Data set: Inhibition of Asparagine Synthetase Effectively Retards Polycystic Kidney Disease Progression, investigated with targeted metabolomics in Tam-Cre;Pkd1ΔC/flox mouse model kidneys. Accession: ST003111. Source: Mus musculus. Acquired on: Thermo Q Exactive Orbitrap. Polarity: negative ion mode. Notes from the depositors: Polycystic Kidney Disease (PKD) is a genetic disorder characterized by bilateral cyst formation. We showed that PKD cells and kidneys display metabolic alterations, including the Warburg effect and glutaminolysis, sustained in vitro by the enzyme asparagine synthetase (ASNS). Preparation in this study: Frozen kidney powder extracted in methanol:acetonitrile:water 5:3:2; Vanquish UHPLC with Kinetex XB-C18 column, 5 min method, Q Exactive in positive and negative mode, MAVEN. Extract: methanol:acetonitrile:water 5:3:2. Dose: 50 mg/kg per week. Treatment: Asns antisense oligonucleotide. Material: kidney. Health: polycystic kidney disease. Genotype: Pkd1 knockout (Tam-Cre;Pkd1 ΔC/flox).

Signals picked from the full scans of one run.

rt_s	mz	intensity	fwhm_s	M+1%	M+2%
3	145.963	1.7e6	3	-	-
3	83.025	8.7e5	5	-	-
4	145.963	1.7e6	2	-	-
8	145.963	1.7e6	3	-	-
9	116.929	9.2e5	2	-	-
9	145.963	1.7e6	2	-	-
12	145.963	1.7e6	6	-	-
17	145.963	1.8e6	2	-	-
17	116.929	8.7e5	4	-	-
18	83.025	8.3e5	4	-	-
20	145.963	1.8e6	2	-	-
21	116.929	8.2e5	3	-	-
22	83.025	8.1e5	2	-	-
24	145.963	1.8e6	3	-	-
25	145.963	1.7e6	1	-	-
26	116.929	8.5e5	4	-	-
29	83.025	8.3e5	2	-	-
29	145.963	1.8e6	2	-	-
32	234.976	1.0e6	7	6	39
32	83.025	9.7e5	3	-	-
33	246.939	5.5e6	2	5	37
33	292.945	3.9e6	2	7	39
33	247.937	9.2e5	1	-	-
33	306.961	7.7e6	2	8	38
33	202.950	2.8e6	2	5	39
33	145.963	2.3e6	4	-	-
33	438.966	2.0e6	2	-	-
33	307.958	1.4e6	2	8	13
33	293.943	8.2e5	2	-	-
33	96.960	1.2e7	1	-	-
33	192.023	7.2e6	2	-	-
33	85.029	1.2e6	1	-	-
33	117.019	1.4e6	1	-	-
34	111.009	8.0e6	3	5	-
34	536.934	1.1e6	2	14	32
34	191.020	1.5e8	3	7	1
34	173.009	2.2e7	3	7	1
34	129.019	7.1e6	3	5	-
34	194.927	7.1e6	2	-	-
34	145.014	4.2e6	2	5	2
34	305.069	3.4e6	2	20	-
34	606.074	3.1e6	2	22	5
34	288.987	2.7e6	2	6	5
34	344.907	1.4e6	2	5	41
34	101.024	1.4e6	3	-	-
34	611.145	1.4e6	3	22	18
34	302.534	1.3e6	2	28	-
34	565.048	1.1e6	2	17	5
34	248.023	1.1e6	2	8	-
34	98.956	1.1e6	2	-	-
34	351.057	1.0e6	3	16	-
34	115.004	9.8e5	5	-	-
34	112.937	9.2e5	2	-	-
34	83.025	8.6e5	2	-	-
34	209.030	2.2e6	3	9	-
34	224.023	1.7e6	2	7	5
34	96.960	2.0e7	2	-	-
34	133.014	9.4e6	3	5	1
34	145.963	2.0e6	1	-	-
34	188.056	1.6e6	3	11	-
35	426.022	1.8e6	2	10	-
35	117.019	5.0e6	3	5	-
35	161.046	1.8e6	2	10	-
36	147.030	1.5e6	4	-	-
36	282.916	8.9e5	2	-	-
36	89.024	6.5e6	1	-	-
36	425.081	2.8e6	2	16	9
36	171.006	6.2e6	2	3	-
36	216.981	3.5e6	2	8	5
36	357.083	2.1e6	2	17	-
36	135.030	6.4e6	1	5	1
36	132.946	2.5e6	2	-	-
37	195.051	2.9e7	2	6	1
37	146.046	2.3e7	2	5	1
37	193.035	9.5e6	2	6	2
37	165.040	7.4e6	2	4	-
37	132.030	5.9e6	2	4	2
37	324.094	4.5e6	2	13	-
37	232.976	2.5e6	4	-	-
37	267.072	1.1e6	2	9	-
37	176.056	9.3e5	2	-	-
37	175.025	2.1e7	2	8	1
37	96.970	1.1e7	2	-	-
37	149.046	5.7e6	2	5	-
37	286.060	4.2e6	2	9	6
37	308.099	2.3e6	2	13	-
37	140.012	1.4e6	1	-	-
37	134.943	9.5e5	2	-	-
37	177.040	8.3e5	3	-	-
37	124.991	9.4e6	2	2	5
37	246.992	6.3e6	2	9	4
37	103.015	6.1e6	1	-	-
37	75.009	1.1e6	2	-	-
37	365.018	4.5e6	1	13	5
37	231.992	3.9e6	1	-	-
37	347.040	3.8e6	1	13	-
37	187.042	2.9e6	1	-	-
37	78.959	1.8e6	3	-	-
37	136.892	1.7e6	3	-	-
37	119.035	1.3e6	2	-	-
37	78.919	1.3e6	2	-	-
37	87.009	1.2e6	2	-	-
37	80.917	1.1e6	3	-	-
37	362.051	9.7e5	1	-	-
37	287.052	9.1e5	1	27	-
37	274.003	9.0e5	1	-	-
37	280.036	8.8e5	2	-	-
37	144.030	8.4e5	2	-	-
38	89.024	7.1e7	1	3	1
38	168.043	9.1e6	2	4	-
38	218.035	8.3e6	1	5	33
38	230.997	8.1e6	2	11	4
38	134.895	5.3e6	3	-	-
38	187.072	5.0e6	1	8	-
38	140.012	4.3e6	1	3	-
38	189.040	4.3e6	1	8	-
38	128.035	3.1e6	2	6	-
38	306.077	2.9e6	1	10	-
38	323.078	1.3e6	1	-	-
38	300.040	1.2e6	2	9	-
38	173.057	1.1e6	2	-	-
38	163.061	9.1e5	2	-	-
38	159.066	9.0e5	1	-	-
38	303.062	9.0e5	1	-	-
38	228.064	2.9e6	1	10	-
38	155.010	1.1e6	1	-	-
38	103.040	2.9e6	1	4	-
38	160.062	1.6e6	1	-	-
38	477.125	1.4e6	1	-	-
38	371.098	1.1e6	1	-	-
38	239.017	8.8e5	2	-	-
39	167.021	8.7e6	1	-	-
39	166.018	6.8e6	1	-	-
39	140.012	1.5e6	1	-	-
39	216.099	1.1e6	1	-	-
39	254.982	5.1e7	1	7	4
39	214.049	5.4e6	2	6	-
39	258.992	4.2e6	1	10	5
39	292.072	1.9e6	1	-	-
39	83.025	1.1e6	3	-	-
39	292.036	1.0e6	1	-	-
39	307.074	8.6e5	1	-	-
39	261.007	2.6e7	1	9	5
39	225.062	5.8e6	2	8	-
39	242.080	5.5e6	2	7	-
39	239.077	4.4e6	2	9	-
39	386.022	2.7e6	1	-	-
39	104.035	2.1e6	2	-	-
39	518.110	1.4e6	1	-	-
39	131.046	1.3e6	2	-	-
39	277.002	9.6e5	1	-	-
39	124.007	4.3e7	1	2	2
39	381.110	1.1e7	1	10	5
39	302.101	9.2e6	2	10	2
39	145.062	6.9e6	2	5	-
39	316.117	6.4e6	2	10	-
39	249.022	5.7e6	1	6	8
39	74.025	2.2e6	2	-	-
39	506.125	2.0e6	1	-	-
39	631.140	1.3e6	1	-	-
39	402.165	1.1e6	1	-	-
39	499.051	1.0e6	1	-	-
39	174.077	1.0e6	2	-	-
39	355.067	1.0e6	1	-	-
40	346.056	1.1e7	1	12	-
40	179.056	8.8e6	2	7	-
40	215.033	3.7e6	2	-	-
40	242.997	3.0e6	1	-	-
40	471.070	2.7e6	1	-	-
40	662.102	2.5e6	1	-	-
40	285.062	2.5e6	1	-	-
40	174.088	2.0e6	1	-	-
40	175.061	1.9e6	1	-	-
40	217.030	1.4e6	2	-	-
40	304.071	1.2e6	1	-	-
40	217.048	1.1e6	1	-	-
40	303.018	9.2e5	1	-	-
40	273.007	5.9e6	1	-	-
40	118.051	3.3e6	2	5	-
40	271.004	1.8e6	1	-	-
40	260.023	1.6e6	1	-	-
40	119.035	9.7e5	2	-	-
40	628.177	9.5e5	1	-	-
40	325.125	8.4e5	1	-	-
40	172.062	8.3e5	1	-	-
40	549.167	8.3e5	2	20	9
40	88.040	7.2e6	2	3	-
40	130.062	5.0e6	1	-	-
40	181.072	3.8e6	1	-	-
40	198.050	2.4e6	1	-	-
40	298.114	2.0e6	1	-	-
40	151.061	1.9e6	1	-	-
40	253.093	1.4e6	1	-	-
40	196.073	1.2e6	1	-	-
40	195.033	1.2e6	1	-	-
40	193.072	1.1e6	1	-	-
40	154.062	8.2e6	1	-	-
40	114.056	2.4e6	1	-	-
40	145.963	2.1e6	5	-	-
40	215.104	2.1e6	1	-	-
40	387.114	1.2e6	1	-	-
40	180.034	1.1e6	1	-	-
40	132.012	1.0e6	1	-	-
40	341.109	9.5e5	1	-	-
40	147.066	8.5e5	1	-	-
40	101.024	8.5e5	2	-	-
41	157.037	2.4e7	1	5	-
41	245.013	1.4e7	1	9	3
41	225.024	3.2e6	1	-	-
41	117.056	3.0e6	1	-	-
41	275.023	2.4e6	1	-	-
41	239.040	2.2e6	1	-	-
41	307.027	1.3e6	1	-	-
41	209.067	1.3e6	1	-	-
41	321.043	1.2e6	2	-	-
41	266.994	1.2e6	1	-	-
41	266.088	1.1e6	1	-	-
41	301.057	1.1e6	1	-	-
41	220.083	9.6e5	1	-	-
41	114.031	9.3e5	1	-	-
41	178.051	6.4e7	1	2	-
41	212.002	5.6e7	1	9	4
41	172.991	3.4e7	1	7	4
41	182.046	2.3e7	1	9	-
41	188.986	1.8e7	1	-	-
41	188.002	1.7e7	1	5	-
41	199.997	1.3e7	1	15	-
41	297.098	1.1e7	1	13	3
41	243.062	7.7e6	1	-	-
41	192.067	7.5e6	1	-	-
41	180.067	7.5e6	1	-	-
41	116.072	7.1e6	1	-	-
41	187.007	6.9e6	1	-	-
41	217.018	6.4e6	1	-	-
41	68.996	6.2e6	1	-	-
41	218.103	5.8e6	1	-	-
41	203.997	4.8e6	1	-	-
41	416.142	4.5e6	1	13	-
41	215.002	4.4e6	1	-	-
41	283.082	3.7e6	1	-	-
41	158.082	3.3e6	1	-	-
41	333.008	2.9e6	1	18	-
41	204.981	2.8e6	1	-	-
41	417.119	2.7e6	1	23	-
41	263.023	2.5e6	1	-	-
41	218.997	2.5e6	1	-	-
41	148.044	2.4e6	1	-	-
41	204.067	2.3e6	1	-	-
41	151.026	2.2e6	1	-	-
41	249.007	2.2e6	1	-	-
41	285.062	2.1e6	1	-	-
41	153.019	2.0e6	2	-	-
41	181.051	2.0e6	1	-	-
41	246.008	2.0e6	1	24	-
41	230.013	2.0e6	1	-	-
41	112.052	1.9e6	1	-	-
41	222.098	1.7e6	1	-	-
41	111.020	1.7e6	1	-	-
41	217.108	1.7e6	1	-	-
41	187.098	1.6e6	1	-	-
41	207.994	1.5e6	1	-	-
41	295.130	1.5e6	1	-	-
41	194.046	1.4e6	1	-	-
41	233.078	1.4e6	1	-	-
41	233.012	1.3e6	1	-	-
41	279.995	1.3e6	1	-	-
41	206.997	1.3e6	1	-	-
41	144.067	1.3e6	1	-	-
41	269.067	1.3e6	1	-	-
41	185.075	1.2e6	1	-	-
41	134.061	1.2e6	1	-	-
41	267.073	1.2e6	1	-	-
41	326.088	1.1e6	1	-	-
41	337.039	1.1e6	1	-	-
41	99.009	1.1e6	1	-	-
41	308.078	1.0e6	1	-	-
41	135.031	1.0e6	1	-	-
41	223.082	9.4e5	1	-	-
41	163.061	9.3e5	1	-	-
41	315.072	8.9e5	1	-	-
41	227.997	8.9e5	1	-	-
41	129.019	8.6e5	1	-	-
41	312.095	8.3e5	1	-	-
41	278.063	8.1e5	1	-	-
41	141.017	2.6e7	1	-	-
41	198.075	5.1e6	1	-	-
41	260.054	4.6e6	1	8	-
41	246.038	3.5e6	1	-	-
41	184.059	1.4e6	1	-	-
41	194.989	1.3e6	6	-	-
41	280.078	1.1e6	1	-	-
41	200.995	1.1e6	1	-	-
41	326.111	1.1e6	1	-	-
41	362.081	9.2e5	1	-	-
41	433.114	8.4e5	1	-	-
41	127.001	2.4e7	1	3	-
41	209.004	3.8e6	1	-	-
41	232.059	8.6e5	1	-	-
41	246.075	8.5e5	1	-	-
42	455.014	5.4e6	2	11	-
42	469.029	4.5e6	3	11	-
42	358.995	4.4e6	3	8	-
42	276.992	3.8e6	5	7	-
42	537.017	3.7e6	2	13	6
42	619.020	2.2e6	2	20	7
42	605.004	1.6e6	2	15	-
42	701.023	1.4e6	2	19	-
42	344.979	1.3e6	2	12	-
42	508.985	9.9e5	2	-	-
42	181.072	9.7e5	3	-	-
42	426.982	9.5e5	2	-	-
42	715.038	8.7e5	2	17	-
42	262.976	8.5e5	6	-	-
42	203.082	8.2e5	6	-	-
42	305.023	1.0e7	5	9	-
42	291.007	9.3e6	5	7	-
42	373.010	7.9e6	3	10	-
42	387.026	7.8e6	3	10	-
42	223.020	5.9e6	2	-	-
42	440.998	3.0e6	2	-	-
42	551.032	2.9e6	2	14	9
42	523.001	2.2e6	2	15	-
42	633.035	1.3e6	2	20	-
42	687.007	1.1e6	2	-	-
42	141.017	4.3e7	2	-	-
42	127.001	2.2e7	3	3	-
42	157.037	1.8e6	3	-	-
42	634.994	1.7e6	3	-	-
42	649.009	1.3e6	2	17	11
42	620.978	1.1e6	3	15	-
42	716.997	1.1e6	3	21	11
43	470.987	2.9e6	5	12	5
43	538.975	1.5e6	5	15	-
43	223.020	6.3e6	2	7	-
43	403.000	3.8e6	5	9	-
43	388.984	3.7e6	5	9	7
43	320.997	3.3e6	5	10	7
43	485.003	2.7e6	5	14	5
43	552.991	2.6e6	5	13	-
43	306.981	2.3e6	5	-	-
43	567.006	2.1e6	3	-	-
43	142.020	1.9e6	6	-	-
43	374.969	1.6e6	5	11	-
43	456.972	1.5e6	5	14	-
43	568.965	1.2e6	5	-	-
43	500.977	1.1e6	5	14	-
43	486.961	1.1e6	5	15	-
43	650.968	9.9e5	5	14	20
43	582.980	9.6e5	5	23	-
44	156.991	2.9e6	3	-	-
44	263.097	1.4e6	3	14	-
45	127.001	1.9e7	2	-	-
46	292.966	8.5e5	5	8	-
46	141.017	4.2e7	2	-	-
46	127.001	2.1e7	2	-	-
46	223.020	5.6e6	2	-	-
46	418.974	9.9e5	5	14	-
46	404.958	8.8e5	5	14	15
47	156.991	3.6e6	2	5	8
47	142.975	2.0e6	6	-	-
47	141.017	1.4e7	2	-	-
47	99.006	9.8e5	2	-	-
48	127.001	3.2e6	1	-	-
49	112.986	1.6e6	2	-	-
50	145.963	1.8e6	2	1	-
51	130.087	1.4e6	2	-	-
52	145.963	1.9e6	3	-	-
52	180.067	1.7e6	1	9	-
52	151.026	8.7e5	2	5	-
53	130.087	3.8e6	1	6	-
54	116.929	8.6e5	3	-	-
58	83.025	8.5e5	2	-	-
58	116.929	8.5e5	1	-	-
59	116.929	8.5e5	1	-	-
60	116.929	8.4e5	3	-	-
61	83.025	9.8e5	4	-	-
63	178.051	2.4e6	3	-	-
64	83.025	1.0e6	1	4	-
64	145.963	1.8e6	3	-	-
65	188.002	9.0e5	4	6	5
65	83.025	1.1e6	4	-	-
68	83.025	9.6e5	2	-	-
69	164.072	1.4e6	14	10	-
69	116.929	8.9e5	4	-	-
69	178.051	3.9e6	8	10	1
70	145.963	1.9e6	8	-	-
71	83.025	1.1e6	2	-	-
73	83.025	9.1e5	2	-	-
74	116.929	8.2e5	3	-	-
76	145.963	1.8e6	5	-	-
76	83.025	8.8e5	3	-	-
77	116.929	8.4e5	3	-	-
81	145.963	1.8e6	7	-	-
82	188.986	1.8e6	8	-	-
83	83.025	9.3e5	7	-	-
88	116.929	8.8e5	7	-	-
90	83.025	8.4e5	2	-	-
91	83.025	8.4e5	1	-	-
91	145.963	1.8e6	8	-	-
93	116.929	8.9e5	5	-	-
